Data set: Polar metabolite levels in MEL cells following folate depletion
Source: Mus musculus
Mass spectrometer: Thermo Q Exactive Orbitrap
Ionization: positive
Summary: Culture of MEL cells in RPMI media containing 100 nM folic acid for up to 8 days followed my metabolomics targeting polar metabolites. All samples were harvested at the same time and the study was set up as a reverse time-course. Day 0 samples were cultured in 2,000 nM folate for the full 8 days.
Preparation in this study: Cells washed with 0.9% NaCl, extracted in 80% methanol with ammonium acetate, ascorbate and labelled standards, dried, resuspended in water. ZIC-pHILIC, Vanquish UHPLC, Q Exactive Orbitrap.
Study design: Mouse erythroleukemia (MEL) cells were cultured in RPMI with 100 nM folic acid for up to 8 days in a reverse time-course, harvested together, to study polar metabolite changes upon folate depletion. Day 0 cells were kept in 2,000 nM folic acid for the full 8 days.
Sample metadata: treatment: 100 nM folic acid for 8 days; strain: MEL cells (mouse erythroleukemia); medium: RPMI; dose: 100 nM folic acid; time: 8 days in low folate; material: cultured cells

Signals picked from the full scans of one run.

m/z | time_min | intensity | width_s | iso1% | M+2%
454.408 | 7.48 | 1.2e5 | 10 | - | -
71.073 | 7.48 | 1.2e5 | 9 | - | -
313.175 | 7.48 | 1.0e5 | 19 | - | -
358.222 | 7.48 | 9.4e4 | 7 | - | -
304.150 | 7.48 | 9.0e4 | 17 | - | -
384.188 | 7.48 | 8.8e4 | 7 | - | -
308.116 | 7.48 | 8.6e4 | 14 | - | -
359.254 | 7.48 | 8.6e4 | 16 | - | -
323.108 | 7.48 | 8.5e4 | 7 | - | -
451.007 | 7.48 | 7.9e4 | 9 | - | -
284.331 | 7.48 | 7.8e4 | 7 | - | -
305.171 | 7.48 | 7.8e4 | 7 | - | -
328.210 | 7.48 | 7.8e4 | 7 | - | -
428.239 | 7.48 | 7.7e4 | 7 | - | -
294.122 | 7.48 | 7.6e4 | 7 | - | -
254.175 | 7.48 | 7.6e4 | 7 | - | -
359.203 | 7.48 | 7.5e4 | 7 | - | -
189.123 | 7.52 | 7.1e5 | 16 | - | -
217.118 | 7.52 | 6.8e5 | 23 | - | -
246.097 | 7.52 | 2.3e5 | 16 | - | -
786.599 | 7.52 | 1.8e5 | 32 | - | -
82.014 | 7.52 | 1.7e5 | 71 | - | -
746.604 | 7.52 | 1.2e5 | 14 | - | -
439.101 | 7.52 | 9.5e4 | 7 | - | -
332.330 | 7.52 | 9.4e4 | 7 | - | -
256.175 | 7.52 | 8.8e4 | 9 | - | -
453.343 | 7.52 | 7.5e4 | 11 | - | -
444.332 | 7.52 | 7.3e4 | 18 | - | -
432.279 | 7.52 | 7.1e4 | 7 | - | -
297.170 | 7.52 | 7.0e4 | 7 | - | -
365.208 | 7.52 | 6.5e4 | 5 | - | -
313.127 | 7.52 | 6.3e4 | 7 | - | -
314.034 | 7.52 | 5.9e4 | 7 | - | -
453.405 | 7.56 | 3.1e5 | 19 | - | -
117.078 | 7.56 | 3.0e5 | 9 | - | -
255.008 | 7.56 | 2.0e5 | 8 | - | -
358.980 | 7.56 | 1.5e5 | 6 | - | -
324.217 | 7.56 | 1.3e5 | 61 | - | -
260.053 | 7.56 | 1.3e5 | 9 | - | -
394.352 | 7.56 | 1.3e5 | 10 | - | -
344.227 | 7.56 | 1.0e5 | 16 | - | -
349.160 | 7.56 | 9.8e4 | 7 | - | -
350.326 | 7.56 | 9.2e4 | 7 | - | -
512.415 | 7.56 | 9.1e4 | 7 | - | -
348.070 | 7.56 | 6.5e4 | 9 | - | -
414.271 | 7.56 | 6.4e4 | 7 | - | -
538.164 | 7.56 | 6.2e4 | 9 | - | -
277.180 | 7.56 | 6.0e4 | 7 | - | -
297.144 | 7.56 | 5.7e4 | 5 | - | -
489.360 | 7.56 | 5.7e4 | 7 | - | -
342.227 | 7.56 | 5.5e4 | 7 | - | -
399.347 | 7.56 | 5.4e4 | 7 | - | -
275.257 | 7.56 | 5.4e4 | 7 | - | -
345.238 | 7.56 | 5.4e4 | 9 | - | -
394.222 | 7.56 | 5.1e4 | 7 | - | -
329.154 | 7.56 | 5.1e4 | 7 | - | -
231.170 | 7.60 | 1.8e5 | 16 | - | -
286.117 | 7.60 | 1.1e5 | 17 | - | -
277.199 | 7.60 | 1.1e5 | 61 | - | -
385.219 | 7.60 | 9.6e4 | 11 | - | -
125.038 | 7.60 | 9.0e4 | 11 | - | -
444.141 | 7.60 | 8.7e4 | 17 | - | -
432.387 | 7.60 | 8.1e4 | 62 | - | -
311.149 | 7.60 | 7.4e4 | 65 | - | -
314.148 | 7.60 | 6.4e4 | 7 | - | -
288.217 | 7.60 | 6.2e4 | 7 | - | -
301.103 | 7.60 | 6.2e4 | 5 | - | -
399.394 | 7.60 | 6.0e4 | 7 | - | -
308.185 | 7.60 | 5.4e4 | 11 | - | -
283.165 | 7.60 | 5.4e4 | 7 | - | -
311.185 | 7.60 | 5.1e4 | 7 | - | -
422.159 | 7.64 | 4.3e5 | 26 | 17 | -
343.234 | 7.64 | 4.1e5 | 15 | 10 | -
404.148 | 7.64 | 3.0e5 | 16 | 9 | -
244.190 | 7.64 | 2.3e5 | 76 | - | -
138.055 | 7.64 | 1.9e5 | 39 | - | -
185.165 | 7.64 | 1.8e5 | 65 | - | -
226.045 | 7.64 | 1.4e5 | 14 | - | -
144.138 | 7.64 | 1.2e5 | 62 | - | -
274.256 | 7.64 | 9.4e4 | 11 | - | -
254.175 | 7.64 | 9.1e4 | 7 | - | -
358.201 | 7.64 | 8.7e4 | 55 | - | -
576.410 | 7.64 | 8.6e4 | 58 | - | -
166.097 | 7.64 | 7.8e4 | 9 | - | -
288.203 | 7.64 | 7.5e4 | 13 | - | -
261.055 | 7.64 | 7.2e4 | 13 | - | -
437.345 | 7.64 | 6.9e4 | 60 | - | -
356.279 | 7.64 | 6.0e4 | 48 | - | -
257.149 | 7.64 | 5.4e4 | 7 | - | -
283.190 | 7.64 | 5.3e4 | 7 | - | -
314.196 | 7.64 | 5.1e4 | 7 | - | -
279.093 | 7.64 | 5.1e4 | 14 | - | -
147.044 | 7.67 | 6.2e5 | 16 | - | -
119.049 | 7.67 | 4.8e5 | 16 | - | -
130.068 | 7.67 | 3.3e5 | 14 | - | -
156.075 | 7.67 | 1.9e5 | 16 | - | -
403.171 | 7.67 | 1.7e5 | 10 | - | -
171.075 | 7.67 | 1.7e5 | 14 | - | -
204.063 | 7.67 | 1.4e5 | 14 | - | -
173.081 | 7.67 | 1.4e5 | 14 | - | -
125.071 | 7.67 | 1.2e5 | 69 | - | -
183.078 | 7.67 | 1.2e5 | 14 | - | -
308.134 | 7.67 | 1.0e5 | 20 | - | -
143.081 | 7.67 | 1.0e5 | 23 | - | -
142.096 | 7.67 | 1.0e5 | 11 | - | -
144.096 | 7.67 | 9.9e4 | 11 | - | -
371.128 | 7.67 | 9.8e4 | 20 | - | -
170.092 | 7.67 | 9.8e4 | 16 | - | -
268.159 | 7.67 | 8.4e4 | 18 | - | -
142.123 | 7.67 | 7.6e4 | 60 | - | -
356.243 | 7.67 | 7.1e4 | 67 | - | -
142.086 | 7.67 | 6.7e4 | 23 | - | -
373.182 | 7.67 | 5.5e4 | 5 | - | -
413.198 | 7.67 | 5.4e4 | 11 | - | -
434.334 | 7.67 | 5.4e4 | 11 | - | -
331.161 | 7.69 | 8.1e4 | 15 | - | -
127.076 | 7.71 | 1.8e5 | 14 | - | -
194.113 | 7.71 | 1.0e5 | 14 | - | -
98.096 | 7.71 | 8.5e4 | 39 | - | -
245.222 | 7.71 | 8.4e4 | 48 | - | -
464.373 | 7.71 | 8.3e4 | 65 | - | -
187.108 | 7.71 | 8.1e4 | 23 | - | -
373.124 | 7.71 | 7.4e4 | 11 | - | -
266.091 | 7.71 | 5.9e4 | 16 | - | -
251.981 | 7.71 | 5.4e4 | 37 | - | -
130.159 | 7.75 | 7.3e5 | 85 | - | -
273.253 | 7.75 | 4.2e5 | 63 | - | -
263.076 | 7.75 | 2.7e5 | 21 | 12 | -
268.085 | 7.75 | 2.7e5 | 17 | 15 | -
263.123 | 7.75 | 2.6e5 | 14 | 12 | -
234.077 | 7.75 | 2.2e5 | 67 | - | -
822.308 | 7.75 | 1.7e5 | 12 | - | -
189.087 | 7.75 | 1.7e5 | 21 | - | -
205.090 | 7.75 | 1.5e5 | 44 | - | -
364.117 | 7.75 | 1.3e5 | 11 | - | -
256.175 | 7.75 | 9.8e4 | 61 | - | -
83.060 | 7.75 | 8.7e4 | 53 | - | -
364.136 | 7.75 | 8.5e4 | 58 | - | -
212.164 | 7.75 | 8.0e4 | 62 | - | -
664.460 | 7.75 | 7.4e4 | 60 | - | -
198.076 | 7.75 | 6.5e4 | 12 | - | -
286.212 | 7.75 | 6.2e4 | 60 | - | -
285.181 | 7.75 | 6.0e4 | 14 | - | -
328.223 | 7.75 | 6.0e4 | 14 | - | -
128.071 | 7.75 | 6.0e4 | 48 | - | -
141.066 | 7.75 | 5.8e4 | 14 | - | -
187.098 | 7.75 | 5.8e4 | 9 | - | -
344.316 | 7.75 | 5.2e4 | 16 | - | -
428.275 | 7.79 | 1.1e5 | 65 | 33 | -
259.238 | 7.79 | 9.7e4 | 47 | - | -
367.150 | 7.79 | 7.2e4 | 16 | - | -
160.153 | 7.79 | 7.2e4 | 58 | - | -
260.197 | 7.79 | 6.4e4 | 18 | - | -
620.436 | 7.79 | 6.2e4 | 48 | - | -
369.213 | 7.81 | 2.6e5 | 27 | - | -
242.077 | 7.83 | 1.9e5 | 14 | - | -
183.168 | 7.83 | 9.1e4 | 46 | - | -
237.196 | 7.83 | 8.8e4 | 65 | - | -
223.101 | 7.83 | 7.9e4 | 25 | - | -
184.133 | 7.83 | 6.5e4 | 42 | - | -
184.073 | 7.83 | 5.9e4 | 14 | - | -
415.220 | 7.83 | 5.8e4 | 7 | - | -
162.998 | 7.83 | 5.1e4 | 32 | - | -
269.077 | 7.85 | 1.3e5 | 14 | - | -
194.118 | 7.87 | 3.8e5 | 232 | - | -
146.980 | 7.87 | 3.8e5 | 142 | - | -
235.129 | 7.87 | 3.0e5 | 16 | - | -
431.384 | 7.87 | 2.3e5 | 61 | - | -
822.434 | 7.87 | 1.7e5 | 12 | - | -
148.097 | 7.87 | 1.6e5 | 67 | - | -
183.149 | 7.87 | 1.3e5 | 62 | - | -
168.138 | 7.87 | 1.3e5 | 74 | - | -
152.057 | 7.87 | 1.2e5 | 35 | - | -
822.686 | 7.87 | 1.2e5 | 14 | - | -
313.143 | 7.87 | 1.1e5 | 70 | - | -
96.081 | 7.87 | 9.7e4 | 67 | - | -
444.308 | 7.87 | 9.7e4 | 62 | 11 | -
261.144 | 7.87 | 9.5e4 | 18 | - | -
246.133 | 7.87 | 7.7e4 | 65 | - | -
257.153 | 7.87 | 7.7e4 | 17 | - | -
224.059 | 7.87 | 7.4e4 | 21 | - | -
360.977 | 7.87 | 6.9e4 | 53 | - | -
417.056 | 7.87 | 6.9e4 | 12 | - | -
370.216 | 7.87 | 6.2e4 | 12 | - | -
340.268 | 7.87 | 5.8e4 | 35 | - | -
129.102 | 7.87 | 5.6e4 | 44 | - | -
680.479 | 7.87 | 5.6e4 | 28 | - | -
230.175 | 7.87 | 5.5e4 | 9 | - | -
311.269 | 7.87 | 5.5e4 | 16 | - | -
346.259 | 7.87 | 5.3e4 | 7 | - | -
258.170 | 7.87 | 5.2e4 | 16 | - | -
417.209 | 7.88 | 9.2e4 | 13 | - | -
217.155 | 7.90 | 9.8e4 | 18 | - | -
191.102 | 7.94 | 2.2e5 | 14 | - | -
405.570 | 7.94 | 1.9e5 | 10 | - | -
832.106 | 7.94 | 9.7e4 | 16 | - | -
822.559 | 7.94 | 9.6e4 | 9 | - | -
146.118 | 7.94 | 9.1e4 | 16 | - | -
280.102 | 7.94 | 8.2e4 | 14 | - | -
238.128 | 7.94 | 7.2e4 | 14 | - | -
162.106 | 7.94 | 6.3e4 | 12 | - | -
273.001 | 7.94 | 6.2e4 | 12 | - | -
416.554 | 7.98 | 9.8e4 | 15 | 31 | -
252.071 | 7.98 | 9.5e4 | 15 | - | -
253.129 | 7.98 | 5.3e4 | 21 | - | -
366.133 | 8.02 | 3.9e5 | 12 | 14 | -
257.027 | 8.02 | 2.7e5 | 14 | 10 | -
401.114 | 8.02 | 1.4e5 | 19 | - | -
218.113 | 8.02 | 9.9e4 | 28 | - | -
380.148 | 8.02 | 7.2e4 | 12 | - | -
125.107 | 8.02 | 7.1e4 | 32 | - | -
371.113 | 8.02 | 6.1e4 | 14 | - | -
398.130 | 8.04 | 5.1e4 | 10 | 14 | -
385.129 | 8.06 | 6.8e5 | 12 | 12 | 6
266.069 | 8.06 | 4.8e5 | 13 | - | -
246.097 | 8.06 | 4.1e5 | 14 | - | -
89.035 | 8.06 | 3.0e5 | 19 | - | -
234.097 | 8.06 | 2.3e5 | 14 | - | -
126.055 | 8.06 | 8.9e4 | 48 | - | -
647.458 | 8.06 | 8.6e4 | 51 | - | -
177.087 | 8.06 | 7.2e4 | 48 | - | -
161.038 | 8.06 | 5.8e4 | 9 | - | -
398.240 | 8.06 | 5.2e4 | 7 | - | -
284.135 | 8.08 | 5.5e4 | 30 | - | -
213.123 | 8.10 | 5.2e5 | 64 | 12 | -
192.087 | 8.10 | 8.8e4 | 9 | - | -
198.089 | 8.14 | 3.3e5 | 14 | - | -
147.022 | 8.14 | 1.6e5 | 32 | - | -
249.108 | 8.14 | 9.5e4 | 14 | - | -
230.140 | 8.14 | 9.2e4 | 67 | - | -
151.096 | 8.14 | 7.4e4 | 58 | - | -
86.060 | 8.14 | 6.2e4 | 48 | - | -
141.051 | 8.14 | 5.7e4 | 37 | - | -
238.180 | 8.14 | 5.3e4 | 25 | - | -
950.600 | 8.17 | 1.5e5 | 19 | - | -
355.234 | 8.17 | 1.1e5 | 15 | - | -
951.266 | 8.17 | 7.4e4 | 19 | - | -
128.953 | 8.17 | 7.3e4 | 37 | - | -
252.053 | 8.17 | 7.1e4 | 17 | - | -
153.051 | 8.17 | 6.8e4 | 51 | - | -
171.186 | 8.17 | 6.4e4 | 35 | - | -
112.095 | 8.17 | 6.2e4 | 51 | - | -
291.640 | 8.17 | 5.3e4 | 21 | - | -
950.822 | 8.21 | 2.1e5 | 21 | - | -
950.710 | 8.21 | 1.5e5 | 23 | - | -
188.035 | 8.21 | 1.2e5 | 12 | - | -
316.284 | 8.21 | 6.1e4 | 67 | - | -
159.168 | 8.21 | 6.0e4 | 25 | - | -
165.051 | 8.21 | 5.4e4 | 21 | - | -
950.933 | 8.25 | 2.3e5 | 25 | - | -
357.213 | 8.25 | 1.6e5 | 25 | - | -
139.018 | 8.25 | 1.1e5 | 62 | - | -
149.027 | 8.25 | 9.9e4 | 14 | - | -
163.133 | 8.25 | 5.6e4 | 53 | - | -
247.128 | 8.29 | 1.8e5 | 18 | - | -
236.150 | 8.29 | 1.5e5 | 18 | - | -
243.108 | 8.29 | 1.2e5 | 21 | - | -
164.067 | 8.29 | 1.0e5 | 48 | - | -
217.191 | 8.29 | 1.0e5 | 60 | - | -
306.129 | 8.29 | 7.0e4 | 15 | - | -
218.987 | 8.29 | 5.3e4 | 12 | - | -
951.045 | 8.33 | 2.1e5 | 28 | - | -
230.006 | 8.33 | 2.1e5 | 62 | - | -
951.156 | 8.33 | 1.3e5 | 25 | - | -
252.144 | 8.33 | 1.2e5 | 31 | - | -
90.091 | 8.33 | 1.1e5 | 69 | - | -
224.113 | 8.33 | 9.4e4 | 14 | - | -
248.124 | 8.33 | 6.6e4 | 32 | - | -
432.237 | 8.33 | 6.3e4 | 51 | - | -
123.040 | 8.37 | 5.5e5 | 74 | - | -
261.108 | 8.37 | 2.9e5 | 15 | 13 | -
243.097 | 8.37 | 2.7e5 | 16 | - | -
97.991 | 8.37 | 2.4e5 | 76 | - | -
168.077 | 8.37 | 1.4e5 | 21 | - | -
221.113 | 8.37 | 7.8e4 | 12 | - | -
200.128 | 8.37 | 6.2e4 | 35 | - | -
116.126 | 8.37 | 6.2e4 | 55 | - | -
136.076 | 8.37 | 5.5e4 | 9 | - | -
235.056 | 8.37 | 5.3e4 | 42 | - | -
272.126 | 8.37 | 5.2e4 | 12 | - | -
406.132 | 8.39 | 6.6e4 | 17 | - | -
269.039 | 8.41 | 5.8e5 | 12 | 6 | -
203.103 | 8.41 | 5.8e5 | 16 | - | -
230.042 | 8.41 | 3.7e5 | 14 | - | -
158.154 | 8.41 | 2.8e5 | 51 | - | -
230.027 | 8.41 | 2.7e5 | 60 | - | -
214.180 | 8.41 | 2.2e5 | 80 | - | -
666.132 | 8.41 | 2.0e5 | 16 | 28 | -
164.995 | 8.41 | 2.0e5 | 12 | - | -
173.021 | 8.41 | 1.6e5 | 12 | - | -
289.248 | 8.41 | 1.0e5 | 58 | - | -
291.021 | 8.41 | 9.8e4 | 14 | - | -
234.998 | 8.41 | 9.7e4 | 9 | - | -
228.232 | 8.41 | 8.8e4 | 67 | - | -
256.979 | 8.41 | 8.7e4 | 12 | - | -
98.984 | 8.41 | 8.2e4 | 12 | - | -
178.123 | 8.41 | 7.6e4 | 39 | - | -
384.150 | 8.41 | 7.1e4 | 29 | - | -
227.102 | 8.41 | 6.6e4 | 28 | - | -
148.025 | 8.41 | 6.4e4 | 67 | - | -
374.155 | 8.41 | 5.7e4 | 14 | - | -
351.031 | 8.41 | 5.6e4 | 9 | - | -
166.046 | 8.41 | 5.6e4 | 21 | - | -
191.111 | 8.41 | 5.5e4 | 30 | - | -
211.169 | 8.41 | 5.5e4 | 30 | - | -
279.102 | 8.41 | 5.2e4 | 14 | - | -
292.115 | 8.42 | 3.0e5 | 9 | - | -
285.013 | 8.42 | 6.3e4 | 12 | - | -
574.094 | 8.44 | 3.5e5 | 16 | - | -
106.086 | 8.44 | 3.2e5 | 23 | - | -
258.073 | 8.44 | 6.4e4 | 9 | - | -
332.279 | 8.44 | 5.7e4 | 65 | - | -
181.008 | 8.48 | 1.4e5 | 9 | - | -
441.155 | 8.48 | 1.4e5 | 15 | 22 | -
345.188 | 8.48 | 1.4e5 | 15 | - | -
186.149 | 8.48 | 9.6e4 | 65 | - | -
150.112 | 8.48 | 8.3e4 | 65 | - | -
146.027 | 8.48 | 6.6e4 | 12 | - | -
127.087 | 8.48 | 5.7e4 | 9 | - | -
284.197 | 8.52 | 6.9e5 | 62 | 17 | -
201.016 | 8.52 | 6.1e5 | 14 | - | -
276.051 | 8.52 | 4.1e5 | 13 | 3 | -
163.054 | 8.52 | 3.4e5 | 74 | - | -
260.160 | 8.52 | 2.9e5 | 13 | 4 | 12
339.264 | 8.52 | 2.4e5 | 62 | - | -
147.076 | 8.52 | 1.8e5 | 30 | - | -
141.006 | 8.52 | 1.4e5 | 21 | - | -
298.096 | 8.52 | 1.4e5 | 62 | - | -
372.238 | 8.52 | 1.3e5 | 65 | 26 | -
90.055 | 8.52 | 1.2e5 | 18 | - | -
167.061 | 8.52 | 1.1e5 | 69 | - | -
245.233 | 8.52 | 1.1e5 | 64 | - | -
330.129 | 8.52 | 1.1e5 | 16 | - | -
196.083 | 8.52 | 1.0e5 | 62 | - | -
250.051 | 8.52 | 1.0e5 | 15 | - | -
147.168 | 8.52 | 9.0e4 | 65 | - | -
182.033 | 8.52 | 8.9e4 | 11 | - | -
332.075 | 8.52 | 8.9e4 | 6 | - | -
129.139 | 8.52 | 7.6e4 | 65 | - | -
160.181 | 8.52 | 6.6e4 | 48 | - | -
680.479 | 8.52 | 5.8e4 | 14 | - | -
375.187 | 8.54 | 7.3e4 | 15 | - | -
348.140 | 8.54 | 7.0e4 | 13 | - | -
247.140 | 8.56 | 4.5e5 | 11 | - | -
174.087 | 8.56 | 4.3e5 | 14 | - | -
102.128 | 8.56 | 2.0e5 | 62 | - | -
190.071 | 8.56 | 1.5e5 | 11 | - | -
252.118 | 8.56 | 1.3e5 | 15 | - | -
189.087 | 8.56 | 8.4e4 | 21 | - | -
352.117 | 8.56 | 7.3e4 | 16 | - | -
127.061 | 8.56 | 7.2e4 | 67 | - | -
358.233 | 8.56 | 6.4e4 | 18 | - | -
223.092 | 8.56 | 5.8e4 | 12 | - | -
270.119 | 8.56 | 5.4e4 | 16 | - | -
267.072 | 8.58 | 1.3e5 | 22 | - | -
282.118 | 8.58 | 5.9e4 | 11 | - | -
214.032 | 8.60 | 7.3e5 | 67 | - | -
260.171 | 8.60 | 5.6e5 | 10 | - | -
401.214 | 8.60 | 4.3e5 | 23 | 20 | -
248.016 | 8.60 | 3.4e5 | 11 | - | -
257.153 | 8.60 | 2.5e5 | 8 | - | -
285.083 | 8.60 | 2.3e5 | 13 | - | -
395.159 | 8.60 | 1.9e5 | 8 | - | -
137.046 | 8.60 | 1.9e5 | 28 | - | -
236.113 | 8.60 | 1.7e5 | 11 | - | -
405.198 | 8.60 | 1.5e5 | 9 | - | -
264.118 | 8.60 | 1.5e5 | 7 | - | -
219.097 | 8.60 | 1.4e5 | 14 | - | -
359.092 | 8.60 | 1.2e5 | 11 | - | -
286.076 | 8.60 | 9.6e4 | 6 | - | -
213.094 | 8.60 | 9.4e4 | 14 | - | -
246.001 | 8.60 | 9.4e4 | 35 | - | -
235.092 | 8.60 | 9.3e4 | 35 | - | -
358.042 | 8.60 | 9.2e4 | 15 | - | -
152.057 | 8.60 | 8.9e4 | 9 | - | -
289.048 | 8.60 | 8.4e4 | 30 | - | -
194.010 | 8.60 | 8.4e4 | 14 | - | -
336.326 | 8.60 | 7.3e4 | 23 | - | -
117.954 | 8.60 | 7.2e4 | 9 | - | -
340.248 | 8.60 | 7.2e4 | 7 | - | -
295.113 | 8.60 | 6.8e4 | 40 | - | -
256.094 | 8.60 | 6.1e4 | 11 | - | -
429.208 | 8.60 | 5.7e4 | 9 | - | -
350.101 | 8.62 | 2.6e5 | 11 | 7 | -
265.139 | 8.64 | 6.7e5 | 14 | 12 | -
322.106 | 8.64 | 6.6e5 | 10 | 13 | 2
192.086 | 8.64 | 4.4e5 | 14 | - | -
215.016 | 8.64 | 2.2e5 | 14 | - | -
258.044 | 8.64 | 1.8e5 | 8 | - | -
75.100 | 8.64 | 1.3e5 | 48 | - | -
256.102 | 8.64 | 1.3e5 | 9 | - | -
236.058 | 8.64 | 1.1e5 | 18 | - | -
218.048 | 8.64 | 1.1e5 | 18 | - | -
341.081 | 8.64 | 8.7e4 | 9 | - | -
344.206 | 8.64 | 8.1e4 | 34 | - | -
313.038 | 8.64 | 8.0e4 | 11 | - | -
191.038 | 8.64 | 7.5e4 | 9 | - | -
174.076 | 8.64 | 6.9e4 | 14 | - | -
312.987 | 8.64 | 6.8e4 | 7 | - | -
331.061 | 8.64 | 5.5e4 | 5 | - | -
